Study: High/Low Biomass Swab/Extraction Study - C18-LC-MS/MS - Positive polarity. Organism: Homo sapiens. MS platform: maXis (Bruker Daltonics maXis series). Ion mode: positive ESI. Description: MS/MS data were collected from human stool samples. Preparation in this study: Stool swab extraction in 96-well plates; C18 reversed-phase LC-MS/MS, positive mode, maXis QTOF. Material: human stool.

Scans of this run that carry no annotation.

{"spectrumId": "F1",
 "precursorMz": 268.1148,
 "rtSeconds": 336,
 "msms": {"171.037": 45, "172.097": 42, "186.115": 47, "186.136": 47, "195.114": 52, "204.066": 51, "213.950": 62, "229.071": 40, "243.845": 41, "268.115": 100}}

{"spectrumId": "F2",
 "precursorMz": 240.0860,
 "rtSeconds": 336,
 "msms": {"85.097": 65, "89.063": 82, "97.992": 80, "107.987": 100, "125.061": 70, "142.941": 59, "170.965": 66, "201.097": 68, "217.111": 58, "234.063": 57}}

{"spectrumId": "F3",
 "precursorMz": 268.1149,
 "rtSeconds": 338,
 "msms": {"118.961": 75, "160.999": 82, "186.111": 100, "231.074": 85, "235.062": 67, "240.063": 70, "246.157": 77, "250.088": 63, "251.158": 75, "268.114": 70}}

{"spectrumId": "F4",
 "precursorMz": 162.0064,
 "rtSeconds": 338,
 "msms": {"101.057": 47, "105.030": 50, "117.955": 46, "125.964": 64, "139.055": 65, "139.983": 70, "139.999": 51, "143.994": 100, "155.996": 40, "162.007": 60}}

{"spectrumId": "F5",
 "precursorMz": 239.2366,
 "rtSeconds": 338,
 "msms": {"89.060": 70, "133.086": 84, "144.010": 100, "163.077": 88, "165.979": 83, "177.115": 81, "216.056": 75, "217.084": 80, "221.095": 75, "223.101": 86}}

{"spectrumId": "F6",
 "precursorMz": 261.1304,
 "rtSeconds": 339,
 "msms": {"84.963": 19, "101.063": 12, "120.080": 12, "200.134": 12, "201.162": 15, "209.043": 15, "221.045": 15, "228.984": 16, "232.102": 12, "261.131": 100}}

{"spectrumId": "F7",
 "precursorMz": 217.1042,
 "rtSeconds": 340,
 "msms": {"105.037": 25, "134.076": 27, "135.966": 26, "144.101": 28, "145.076": 26, "151.974": 27, "153.978": 27, "159.095": 27, "195.045": 32, "217.102": 100}}

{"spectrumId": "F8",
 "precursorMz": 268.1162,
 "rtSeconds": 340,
 "msms": {"97.068": 64, "99.925": 68, "135.117": 51, "167.039": 74, "172.103": 55, "181.162": 51, "186.114": 53, "245.117": 73, "249.101": 63, "268.115": 100}}

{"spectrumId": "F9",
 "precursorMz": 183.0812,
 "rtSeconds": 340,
 "msms": {"84.963": 56, "97.966": 44, "105.033": 100, "123.095": 41, "138.040": 44, "139.055": 41, "141.963": 89, "147.066": 38, "158.967": 37, "183.078": 92}}

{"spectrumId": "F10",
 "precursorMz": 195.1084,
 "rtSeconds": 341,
 "msms": {"89.060": 44, "109.027": 26, "129.026": 29, "136.074": 100, "170.970": 28, "171.032": 33, "179.015": 34, "179.047": 28, "179.094": 35, "190.010": 29}}

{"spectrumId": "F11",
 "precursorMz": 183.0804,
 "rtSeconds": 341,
 "msms": {"97.972": 85, "121.100": 48, "142.966": 41, "156.966": 40, "159.967": 73, "160.065": 53, "169.049": 51, "177.094": 44, "178.997": 41, "183.082": 100}}

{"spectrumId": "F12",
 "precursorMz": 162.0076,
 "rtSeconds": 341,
 "msms": {"84.963": 62, "105.033": 61, "115.960": 58, "119.963": 100, "125.104": 84, "134.838": 61, "138.044": 61, "144.003": 79, "145.017": 79, "162.006": 64}}

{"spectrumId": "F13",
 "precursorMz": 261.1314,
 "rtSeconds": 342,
 "msms": {"143.941": 12, "158.101": 8, "164.923": 14, "179.992": 10, "203.037": 11, "225.764": 13, "229.137": 10, "239.014": 10, "244.146": 12, "261.129": 100}}

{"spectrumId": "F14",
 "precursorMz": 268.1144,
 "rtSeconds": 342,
 "msms": {"81.069": 58, "117.000": 51, "186.111": 100, "209.080": 49, "226.150": 52, "231.007": 47, "233.155": 57, "239.149": 60, "252.237": 44, "265.974": 45}}

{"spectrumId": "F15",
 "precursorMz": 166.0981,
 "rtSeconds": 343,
 "msms": {"84.958": 79, "124.087": 65, "125.985": 82, "126.063": 23, "143.965": 22, "143.994": 47, "151.079": 26, "160.100": 25, "162.008": 31, "166.097": 100}}

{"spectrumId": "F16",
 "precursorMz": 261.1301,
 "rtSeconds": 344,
 "msms": {"133.964": 11, "137.030": 10, "176.143": 11, "180.946": 11, "201.106": 14, "221.054": 10, "238.037": 10, "243.070": 10, "259.273": 18, "261.131": 100}}

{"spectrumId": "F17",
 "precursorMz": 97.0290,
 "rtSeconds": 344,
 "msms": {"87.004": 100}}

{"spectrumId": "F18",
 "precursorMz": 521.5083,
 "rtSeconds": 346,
 "msms": {"141.017": 67, "238.961": 77, "337.170": 62, "345.353": 64, "401.893": 59, "463.693": 82, "498.490": 90, "507.498": 100, "511.762": 69, "518.988": 74}}

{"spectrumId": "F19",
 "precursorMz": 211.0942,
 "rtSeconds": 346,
 "msms": {"105.031": 45, "130.092": 69, "145.990": 55, "149.061": 100, "165.061": 44, "175.091": 38, "187.070": 62, "189.009": 38, "192.099": 63, "198.106": 39}}

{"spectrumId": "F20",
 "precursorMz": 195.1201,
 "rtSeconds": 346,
 "msms": {"84.956": 50, "91.054": 53, "100.066": 46, "136.072": 100, "144.063": 76, "149.067": 53, "158.056": 52, "167.069": 51, "173.048": 51, "174.093": 49}}

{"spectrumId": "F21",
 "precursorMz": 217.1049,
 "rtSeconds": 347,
 "msms": {"80.947": 11, "105.037": 11, "133.970": 14, "133.987": 14, "153.972": 12, "169.991": 15, "175.068": 12, "194.074": 15, "198.050": 13, "217.103": 100}}

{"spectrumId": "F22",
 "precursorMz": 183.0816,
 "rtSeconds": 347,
 "msms": {"84.956": 37, "105.053": 61, "106.039": 48, "113.962": 40, "114.096": 43, "141.962": 51, "146.002": 46, "159.969": 74, "160.964": 42, "183.079": 100}}

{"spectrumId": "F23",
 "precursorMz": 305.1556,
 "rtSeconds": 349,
 "msms": {"105.030": 48, "175.007": 52, "180.115": 52, "188.010": 50, "238.098": 56, "245.113": 50, "264.076": 58, "288.980": 53, "291.103": 52, "305.159": 100}}

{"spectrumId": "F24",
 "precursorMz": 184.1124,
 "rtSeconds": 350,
 "msms": {"84.960": 27, "97.970": 49, "114.092": 28, "125.057": 29, "143.999": 37, "160.080": 30, "167.141": 31, "169.090": 36, "172.993": 35, "184.115": 100}}

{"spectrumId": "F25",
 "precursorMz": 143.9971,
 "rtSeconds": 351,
 "msms": {"75.986": 62, "84.960": 100, "91.029": 57, "114.098": 40, "117.992": 42, "121.965": 64, "124.052": 50, "131.960": 48, "133.975": 47, "143.999": 53}}

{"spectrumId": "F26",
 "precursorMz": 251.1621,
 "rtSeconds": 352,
 "msms": {"85.101": 58, "113.058": 58, "136.008": 100, "171.110": 61, "198.988": 61, "208.093": 83, "212.006": 67, "233.079": 67, "233.142": 65, "248.001": 68}}

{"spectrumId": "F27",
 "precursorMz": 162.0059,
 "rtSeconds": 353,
 "msms": {"88.076": 68, "103.053": 100, "115.957": 70, "121.085": 96, "136.986": 98, "143.995": 85}}

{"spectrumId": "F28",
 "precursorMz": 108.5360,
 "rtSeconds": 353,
 "msms": {"80.926": 9, "97.030": 100, "97.990": 62, "98.016": 21, "104.018": 95}}

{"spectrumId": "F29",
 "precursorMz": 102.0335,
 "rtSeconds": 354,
 "msms": {"79.017": 65, "84.961": 26, "88.023": 100, "90.025": 14, "91.029": 35, "97.028": 39, "100.032": 17}}

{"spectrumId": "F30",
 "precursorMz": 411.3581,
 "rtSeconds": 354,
 "msms": {"105.071": 30, "123.115": 31, "223.066": 44, "295.191": 32, "308.025": 40, "373.174": 33, "376.318": 47, "379.306": 31, "393.358": 31, "411.358": 100}}

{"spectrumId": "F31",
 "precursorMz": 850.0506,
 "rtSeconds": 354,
 "msms": {"227.933": 57, "249.098": 55, "254.103": 51, "292.159": 57, "319.942": 56, "415.912": 68, "563.980": 51, "610.169": 59, "808.008": 100, "850.048": 74}}

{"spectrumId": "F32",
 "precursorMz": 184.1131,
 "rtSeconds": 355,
 "msms": {"97.967": 32, "97.994": 39, "101.950": 31, "105.032": 35, "123.044": 32, "143.996": 31, "158.977": 37, "162.006": 31, "180.016": 32, "184.111": 100}}

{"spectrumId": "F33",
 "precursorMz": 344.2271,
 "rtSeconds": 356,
 "msms": {"95.088": 54, "132.992": 45, "163.074": 59, "164.071": 53, "174.025": 55, "205.078": 50, "226.943": 50, "289.924": 53, "321.965": 100, "325.112": 55}}

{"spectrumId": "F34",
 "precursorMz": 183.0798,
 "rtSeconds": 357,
 "msms": {"97.968": 94, "101.948": 100, "111.012": 78, "126.013": 71, "140.077": 64, "141.962": 69, "142.958": 62, "159.030": 60, "160.985": 75, "172.079": 77}}

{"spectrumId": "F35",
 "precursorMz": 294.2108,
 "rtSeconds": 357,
 "msms": {"100.989": 89, "128.983": 75, "190.093": 65, "235.086": 98, "235.120": 100, "240.100": 97, "246.844": 65, "257.186": 94, "276.167": 64, "277.215": 95}}

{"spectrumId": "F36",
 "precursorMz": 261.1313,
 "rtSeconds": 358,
 "msms": {"118.905": 16, "143.990": 13, "169.090": 16, "183.083": 18, "184.101": 21, "186.991": 15, "203.126": 13, "210.033": 13, "245.129": 13, "261.132": 100}}

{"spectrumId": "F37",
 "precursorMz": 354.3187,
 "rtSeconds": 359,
 "msms": {"101.045": 81, "111.119": 100, "133.081": 81, "216.130": 69, "243.127": 73, "250.827": 70, "254.103": 70, "276.117": 76, "314.295": 75, "315.133": 88}}

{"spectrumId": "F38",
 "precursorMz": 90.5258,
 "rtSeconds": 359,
 "msms": {"76.981": 6, "79.018": 43, "82.026": 10, "88.023": 100}}

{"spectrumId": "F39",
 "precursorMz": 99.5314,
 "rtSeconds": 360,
 "msms": {"88.023": 100, "99.528": 88}}

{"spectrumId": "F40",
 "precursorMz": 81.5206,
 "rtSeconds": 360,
 "msms": {"79.019": 100}}

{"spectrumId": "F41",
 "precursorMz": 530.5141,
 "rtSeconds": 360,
 "msms": {"132.880": 51, "216.037": 41, "326.027": 44, "368.870": 46, "418.133": 45, "456.495": 45, "463.933": 65, "488.501": 42, "511.007": 47, "519.002": 100}}

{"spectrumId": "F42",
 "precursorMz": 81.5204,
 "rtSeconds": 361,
 "msms": {"79.018": 100, "79.519": 79}}

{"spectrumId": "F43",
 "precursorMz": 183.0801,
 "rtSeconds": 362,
 "msms": {"97.972": 100, "106.035": 44, "113.963": 68, "141.960": 88, "143.996": 59, "159.942": 47, "169.085": 44, "171.019": 82, "180.012": 51, "183.082": 87}}

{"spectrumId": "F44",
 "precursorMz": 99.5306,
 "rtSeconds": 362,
 "msms": {"79.020": 100, "85.038": 29, "87.005": 64, "88.023": 58, "97.028": 48, "97.988": 39}}

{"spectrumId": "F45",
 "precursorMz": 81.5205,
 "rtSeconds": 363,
 "msms": {"78.991": 100, "79.018": 85, "79.064": 29, "79.138": 52}}

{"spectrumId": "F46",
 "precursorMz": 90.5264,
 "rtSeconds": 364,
 "msms": {"79.017": 87, "80.036": 57, "86.039": 4, "87.002": 37, "88.023": 100}}

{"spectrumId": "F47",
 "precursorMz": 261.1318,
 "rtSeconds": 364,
 "msms": {"108.080": 19, "156.023": 23, "184.106": 37, "212.124": 27, "218.960": 26, "219.181": 23, "220.027": 23, "231.058": 25, "238.949": 21, "261.128": 100}}

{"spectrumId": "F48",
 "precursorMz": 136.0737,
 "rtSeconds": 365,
 "msms": {"90.906": 20, "126.042": 27, "136.074": 100}}

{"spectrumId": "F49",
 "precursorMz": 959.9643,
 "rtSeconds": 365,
 "msms": {"161.145": 46, "219.137": 49, "251.120": 50, "570.216": 58, "639.916": 49, "790.873": 48, "847.750": 51, "913.115": 57, "958.017": 48, "959.967": 100}}

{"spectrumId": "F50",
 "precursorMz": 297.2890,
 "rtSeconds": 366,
 "msms": {"163.148": 48, "216.133": 37, "223.161": 36, "239.241": 36, "243.215": 50, "257.091": 44, "257.249": 70, "266.269": 34, "268.946": 35, "297.289": 100}}

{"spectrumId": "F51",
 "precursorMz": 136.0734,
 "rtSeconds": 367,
 "msms": {"94.065": 42, "117.039": 47, "124.032": 47, "124.054": 54, "129.008": 23, "136.073": 100}}

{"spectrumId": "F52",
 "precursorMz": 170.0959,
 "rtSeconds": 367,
 "msms": {"92.049": 13, "95.080": 22, "109.077": 22, "127.059": 21, "155.135": 16, "170.097": 100}}

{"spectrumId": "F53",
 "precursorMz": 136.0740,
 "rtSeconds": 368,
 "msms": {"79.016": 39, "91.050": 37, "136.075": 100}}

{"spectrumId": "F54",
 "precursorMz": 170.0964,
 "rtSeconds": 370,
 "msms": {"85.101": 64, "92.051": 48, "100.959": 61, "123.018": 6, "130.060": 59, "144.973": 46, "148.042": 46, "151.935": 41, "161.972": 63, "170.096": 100}}

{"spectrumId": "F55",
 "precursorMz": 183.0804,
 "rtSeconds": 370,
 "msms": {"105.035": 56, "129.068": 57, "139.086": 57, "141.961": 100, "143.000": 58, "159.047": 47, "162.012": 46, "165.056": 58, "168.081": 68, "183.083": 53}}

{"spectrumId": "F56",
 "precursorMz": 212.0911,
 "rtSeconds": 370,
 "msms": {"105.033": 100, "125.989": 52, "129.935": 42, "130.089": 41, "134.028": 61, "140.089": 58, "143.996": 45, "149.059": 88, "177.099": 46, "195.000": 39}}

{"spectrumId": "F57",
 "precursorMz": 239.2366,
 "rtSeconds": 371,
 "msms": {"87.046": 50, "95.083": 50, "126.979": 46, "159.005": 41, "170.079": 42, "172.095": 100, "189.115": 53, "208.098": 41, "216.160": 47, "221.081": 52}}

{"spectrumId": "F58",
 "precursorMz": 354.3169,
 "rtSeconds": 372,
 "msms": {"99.064": 52, "111.081": 61, "173.121": 58, "186.106": 58, "254.090": 61, "262.948": 64, "293.206": 62, "314.221": 53, "331.306": 100, "342.967": 64}}

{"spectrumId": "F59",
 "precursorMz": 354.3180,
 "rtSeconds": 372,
 "msms": {"113.079": 76, "131.092": 74, "203.058": 83, "213.168": 73, "279.142": 73, "293.206": 72, "296.162": 72, "303.093": 72, "316.969": 89, "319.039": 100}}

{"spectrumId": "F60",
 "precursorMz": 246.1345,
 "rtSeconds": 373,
 "msms": {"105.030": 48, "124.089": 100, "128.049": 44, "160.024": 44, "172.097": 86, "186.116": 43, "187.002": 45, "192.129": 54, "221.149": 46, "240.047": 43}}

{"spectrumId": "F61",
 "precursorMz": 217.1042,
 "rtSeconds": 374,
 "msms": {"105.032": 21, "129.100": 24, "131.089": 30, "133.968": 39, "134.033": 21, "158.079": 31, "159.826": 39, "164.000": 22, "165.969": 19, "217.104": 100}}

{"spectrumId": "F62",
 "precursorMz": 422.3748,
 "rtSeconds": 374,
 "msms": {"175.120": 48, "278.136": 41, "288.899": 41, "295.193": 66, "313.218": 55, "349.330": 48, "376.314": 90, "379.461": 53, "387.344": 45, "422.371": 100}}

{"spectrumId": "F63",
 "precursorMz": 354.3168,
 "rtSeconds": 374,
 "msms": {"117.073": 100, "121.069": 49, "184.988": 51, "235.086": 52, "243.231": 49, "313.196": 44, "322.276": 46, "331.210": 42, "331.303": 86, "354.316": 65}}

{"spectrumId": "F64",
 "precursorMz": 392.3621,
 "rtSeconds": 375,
 "msms": {"164.145": 21, "210.125": 20, "313.205": 22, "348.345": 21, "349.352": 19, "353.279": 18, "354.225": 19, "366.168": 22, "369.179": 18, "392.367": 100}}

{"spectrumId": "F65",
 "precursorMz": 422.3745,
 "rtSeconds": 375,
 "msms": {"221.058": 33, "226.114": 20, "237.057": 20, "295.198": 26, "308.248": 21, "312.311": 20, "349.329": 20, "376.320": 48, "404.041": 21, "422.371": 100}}

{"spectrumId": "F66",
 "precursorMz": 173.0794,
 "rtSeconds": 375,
 "msms": {"87.045": 30, "89.974": 44, "109.097": 36, "114.087": 39, "123.079": 38, "128.106": 27, "132.022": 32, "154.050": 47, "158.011": 33, "173.078": 100}}

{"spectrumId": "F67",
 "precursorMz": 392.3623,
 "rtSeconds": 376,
 "msms": {"125.130": 7, "248.245": 7, "275.045": 10, "283.086": 7, "328.361": 8, "334.925": 7, "349.356": 13, "363.278": 7, "378.334": 8, "392.365": 100}}

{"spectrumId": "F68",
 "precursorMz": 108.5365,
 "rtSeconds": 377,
 "msms": {"86.506": 50, "88.983": 35, "97.028": 60, "97.517": 54, "98.513": 100, "99.988": 24, "106.201": 20}}

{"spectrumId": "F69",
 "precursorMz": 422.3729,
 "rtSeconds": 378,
 "msms": {"212.087": 36, "313.203": 28, "319.207": 30, "331.210": 25, "348.327": 27, "350.354": 34, "376.322": 61, "390.709": 36, "403.817": 28, "422.372": 100}}

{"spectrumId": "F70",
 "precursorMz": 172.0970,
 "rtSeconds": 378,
 "msms": {"76.896": 5, "98.975": 31, "110.972": 23, "112.072": 21, "114.093": 41, "131.932": 39, "143.034": 65, "150.015": 33, "162.996": 44, "172.095": 100}}

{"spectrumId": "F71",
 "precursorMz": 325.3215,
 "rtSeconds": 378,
 "msms": {"153.094": 34, "169.057": 44, "196.143": 37, "213.017": 37, "226.093": 46, "257.116": 36, "263.277": 37, "281.162": 39, "285.283": 42, "325.323": 100}}

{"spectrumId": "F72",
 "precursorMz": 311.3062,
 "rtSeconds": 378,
 "msms": {"125.130": 24, "133.063": 21, "149.135": 19, "172.105": 19, "192.998": 21, "230.928": 22, "263.984": 20, "271.174": 26, "293.244": 25, "311.305": 100}}

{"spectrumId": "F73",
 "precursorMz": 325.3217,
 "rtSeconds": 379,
 "msms": {"111.115": 54, "126.102": 69, "191.053": 62, "226.254": 68, "233.070": 59, "255.134": 55, "265.261": 62, "307.268": 70, "308.231": 55, "325.322": 100}}

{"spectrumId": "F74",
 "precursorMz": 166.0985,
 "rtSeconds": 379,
 "msms": {"82.026": 33, "83.942": 38, "84.961": 34, "100.989": 22, "124.091": 85, "125.077": 35, "125.987": 47, "144.001": 37, "155.021": 29, "166.098": 100}}

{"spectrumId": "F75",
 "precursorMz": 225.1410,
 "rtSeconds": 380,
 "msms": {"101.949": 68, "114.091": 86, "141.952": 77, "142.974": 74, "143.995": 89, "151.039": 69, "153.131": 100, "170.072": 69, "184.105": 83, "185.036": 89}}

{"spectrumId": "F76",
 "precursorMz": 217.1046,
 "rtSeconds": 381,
 "msms": {"105.039": 26, "158.085": 21, "161.062": 18, "176.016": 20, "177.089": 34, "181.117": 32, "195.046": 20, "204.051": 21, "205.101": 25, "217.106": 100}}

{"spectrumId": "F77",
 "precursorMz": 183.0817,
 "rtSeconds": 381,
 "msms": {"101.954": 67, "121.922": 67, "141.904": 60, "141.955": 86, "142.955": 60, "159.970": 70, "165.173": 68, "168.989": 84, "172.050": 81, "183.080": 100}}

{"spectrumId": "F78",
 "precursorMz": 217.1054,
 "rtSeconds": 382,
 "msms": {"123.040": 24, "126.981": 14, "128.965": 20, "158.083": 20, "160.092": 27, "163.151": 21, "188.981": 14, "193.117": 21, "194.058": 26, "217.106": 100}}

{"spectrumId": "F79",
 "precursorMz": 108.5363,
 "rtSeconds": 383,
 "msms": {"86.011": 100, "98.987": 94}}

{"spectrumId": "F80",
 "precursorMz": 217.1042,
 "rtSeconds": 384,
 "msms": {"107.086": 22, "119.089": 23, "133.943": 34, "151.979": 21, "158.084": 25, "176.108": 21, "177.123": 26, "195.039": 24, "201.066": 26, "217.108": 100}}

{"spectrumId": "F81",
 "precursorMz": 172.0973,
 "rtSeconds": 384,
 "msms": {"74.931": 72, "109.129": 46, "112.973": 36, "114.066": 58, "114.097": 49, "116.092": 62, "130.098": 39, "130.980": 51, "162.007": 63, "172.099": 100}}

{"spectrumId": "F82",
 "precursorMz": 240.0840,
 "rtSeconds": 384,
 "msms": {"84.954": 56, "95.084": 53, "101.059": 63, "109.095": 62, "126.981": 60, "158.972": 40, "171.996": 43, "172.092": 100, "230.956": 39, "235.928": 45}}

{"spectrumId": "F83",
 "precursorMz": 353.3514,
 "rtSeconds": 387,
 "msms": {"103.053": 36, "172.116": 45, "211.086": 44, "254.097": 53, "316.208": 38, "319.729": 49, "331.304": 46, "331.358": 37, "339.233": 37, "353.353": 100}}

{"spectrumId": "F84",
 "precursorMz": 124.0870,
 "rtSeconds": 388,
 "msms": {"108.074": 9, "124.087": 100}}

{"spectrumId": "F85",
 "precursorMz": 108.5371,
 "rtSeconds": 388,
 "msms": {"86.006": 28, "87.004": 100, "97.990": 55}}

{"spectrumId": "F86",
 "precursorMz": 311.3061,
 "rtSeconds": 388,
 "msms": {"181.021": 37, "188.241": 55, "190.027": 47, "209.049": 47, "230.874": 37, "235.873": 35, "247.172": 47, "265.145": 36, "266.097": 42, "311.306": 100}}

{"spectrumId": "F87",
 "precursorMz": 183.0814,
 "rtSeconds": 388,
 "msms": {"98.069": 60, "105.032": 100, "106.068": 43, "131.971": 50, "138.096": 53, "144.002": 67, "157.060": 56, "159.971": 58, "160.002": 48, "183.078": 44}}

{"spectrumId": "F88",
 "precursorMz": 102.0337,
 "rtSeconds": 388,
 "msms": {"79.016": 43, "84.958": 9, "88.023": 100, "97.028": 28, "100.002": 16, "100.034": 13}}

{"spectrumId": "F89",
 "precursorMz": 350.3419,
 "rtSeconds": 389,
 "msms": {"95.088": 43, "167.141": 50, "170.157": 42, "177.168": 51, "188.111": 51, "235.163": 49, "243.042": 44, "309.209": 51, "313.204": 51, "350.341": 100}}

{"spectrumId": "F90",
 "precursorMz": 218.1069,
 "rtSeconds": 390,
 "msms": {"90.978": 100, "98.981": 98, "105.039": 84, "122.080": 82, "136.939": 93, "161.085": 82, "168.089": 98, "174.041": 91, "185.096": 88, "197.080": 100}}

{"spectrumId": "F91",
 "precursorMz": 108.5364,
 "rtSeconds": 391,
 "msms": {"87.002": 100, "96.009": 80, "98.511": 89, "106.496": 91}}

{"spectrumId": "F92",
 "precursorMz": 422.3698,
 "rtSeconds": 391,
 "msms": {"190.021": 46, "220.933": 40, "226.102": 40, "265.167": 43, "295.194": 68, "349.329": 46, "362.941": 43, "376.321": 63, "419.247": 49, "422.375": 100}}

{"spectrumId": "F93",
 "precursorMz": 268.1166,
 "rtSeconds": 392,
 "msms": {"87.041": 62, "101.059": 30, "172.095": 50, "176.123": 30, "191.182": 28, "203.138": 29, "212.162": 31, "239.152": 34, "246.878": 28, "268.120": 100}}

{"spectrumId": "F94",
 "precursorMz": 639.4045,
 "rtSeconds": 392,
 "msms": {"261.081": 23, "293.172": 20, "312.033": 20, "347.018": 19, "365.134": 19, "457.391": 20, "619.565": 22, "619.882": 22, "633.596": 20, "639.407": 100}}

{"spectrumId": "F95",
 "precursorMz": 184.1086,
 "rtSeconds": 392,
 "msms": {"95.091": 78, "131.976": 75, "141.962": 84, "141.992": 85, "143.958": 94, "156.112": 94, "160.985": 84, "162.010": 76, "169.093": 85, "180.021": 100}}

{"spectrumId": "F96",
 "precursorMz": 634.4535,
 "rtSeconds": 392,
 "msms": {"121.067": 42, "133.090": 39, "186.117": 39, "292.128": 38, "332.202": 38, "377.137": 38, "390.323": 41, "401.148": 41, "433.062": 46, "634.449": 100}}

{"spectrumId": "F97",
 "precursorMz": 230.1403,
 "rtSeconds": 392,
 "msms": {"97.992": 51, "152.001": 47, "157.093": 34, "169.116": 62, "172.096": 63, "189.107": 55, "190.090": 35, "190.109": 30, "196.026": 49, "230.137": 100}}

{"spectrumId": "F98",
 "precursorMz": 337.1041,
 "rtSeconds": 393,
 "msms": {"159.012": 8, "186.022": 8, "213.035": 8, "239.253": 7, "266.000": 7, "266.146": 8, "306.954": 8, "319.935": 7, "335.133": 9, "337.104": 100}}

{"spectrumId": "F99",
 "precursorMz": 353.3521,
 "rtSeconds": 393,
 "msms": {"111.062": 29, "139.004": 27, "143.134": 26, "252.230": 27, "285.066": 27, "302.025": 27, "313.207": 27, "326.954": 27, "331.298": 38, "353.353": 100}}

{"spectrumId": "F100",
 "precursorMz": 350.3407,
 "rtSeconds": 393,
 "msms": {"83.083": 13, "98.975": 16, "105.071": 15, "151.088": 15, "266.143": 13, "290.144": 13, "331.275": 16, "333.301": 14, "348.330": 19, "350.342": 100}}

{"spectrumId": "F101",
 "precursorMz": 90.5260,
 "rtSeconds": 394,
 "msms": {"79.017": 61, "80.018": 30, "88.022": 100}}

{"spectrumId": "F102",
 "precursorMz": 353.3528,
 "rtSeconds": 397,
 "msms": {"110.105": 18, "113.074": 19, "125.130": 36, "136.090": 25, "313.292": 31, "331.296": 25, "332.291": 18, "342.099": 20, "349.363": 18, "353.352": 100}}

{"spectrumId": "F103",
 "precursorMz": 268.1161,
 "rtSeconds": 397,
 "msms": {"97.103": 35, "98.981": 34, "172.095": 47, "186.113": 100, "191.078": 34, "203.135": 32, "221.158": 60, "223.069": 45, "228.235": 40, "251.114": 32}}

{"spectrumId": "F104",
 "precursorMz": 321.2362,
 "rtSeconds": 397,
 "msms": {"183.105": 53, "191.059": 50, "215.120": 60, "249.123": 51, "251.082": 50, "254.100": 58, "277.091": 76, "299.104": 79, "319.240": 100, "321.233": 53}}

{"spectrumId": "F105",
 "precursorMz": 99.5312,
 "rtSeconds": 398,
 "msms": {"82.011": 100}}

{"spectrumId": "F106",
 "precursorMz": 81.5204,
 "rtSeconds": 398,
 "msms": {"79.019": 100}}

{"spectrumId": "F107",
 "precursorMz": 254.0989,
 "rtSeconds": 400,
 "msms": {"85.101": 27, "87.048": 44, "97.992": 18, "109.106": 18, "112.087": 19, "172.096": 100, "194.079": 41, "212.116": 28, "214.028": 21, "254.103": 90}}

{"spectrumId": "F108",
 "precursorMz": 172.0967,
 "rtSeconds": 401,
 "msms": {"87.044": 60, "112.075": 48, "114.090": 47, "131.978": 40, "135.114": 50, "145.120": 41, "150.010": 34, "154.964": 55, "166.130": 47, "172.093": 100}}

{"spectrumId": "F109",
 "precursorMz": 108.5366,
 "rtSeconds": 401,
 "msms": {"89.223": 34, "98.015": 58, "98.510": 100}}

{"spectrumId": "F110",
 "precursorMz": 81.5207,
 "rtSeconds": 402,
 "msms": {"79.020": 100}}

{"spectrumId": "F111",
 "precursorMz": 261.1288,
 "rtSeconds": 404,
 "msms": {"157.108": 42, "179.046": 34, "179.989": 42, "184.100": 58, "203.935": 53, "206.224": 36, "221.013": 100, "240.041": 50, "242.113": 47, "255.948": 36}}

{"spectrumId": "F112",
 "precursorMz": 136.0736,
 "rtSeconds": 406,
 "msms": {"93.069": 36, "102.904": 28, "109.141": 18, "122.967": 22, "136.073": 100}}

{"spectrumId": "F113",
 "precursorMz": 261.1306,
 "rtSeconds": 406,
 "msms": {"111.119": 20, "143.994": 30, "169.082": 17, "179.853": 19, "186.113": 27, "196.110": 20, "200.888": 22, "204.142": 19, "209.164": 21, "261.130": 100}}

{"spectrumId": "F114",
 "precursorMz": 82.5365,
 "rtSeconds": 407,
 "msms": {"81.044": 100}}

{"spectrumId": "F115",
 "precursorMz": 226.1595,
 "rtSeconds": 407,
 "msms": {"102.099": 37, "114.092": 32, "142.974": 30, "154.080": 35, "193.986": 30, "202.869": 35, "203.138": 34, "212.150": 33, "221.140": 34, "226.156": 100}}

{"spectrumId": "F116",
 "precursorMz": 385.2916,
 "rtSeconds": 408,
 "msms": {"120.004": 19, "169.132": 22, "190.930": 23, "192.777": 26, "243.029": 22, "280.136": 25, "288.085": 24, "323.222": 20, "363.866": 24, "385.289": 100}}

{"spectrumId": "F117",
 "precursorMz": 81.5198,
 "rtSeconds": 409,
 "msms": {"79.020": 100}}

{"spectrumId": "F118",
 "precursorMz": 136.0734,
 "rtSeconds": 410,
 "msms": {"135.089": 14, "136.047": 6, "136.072": 100}}
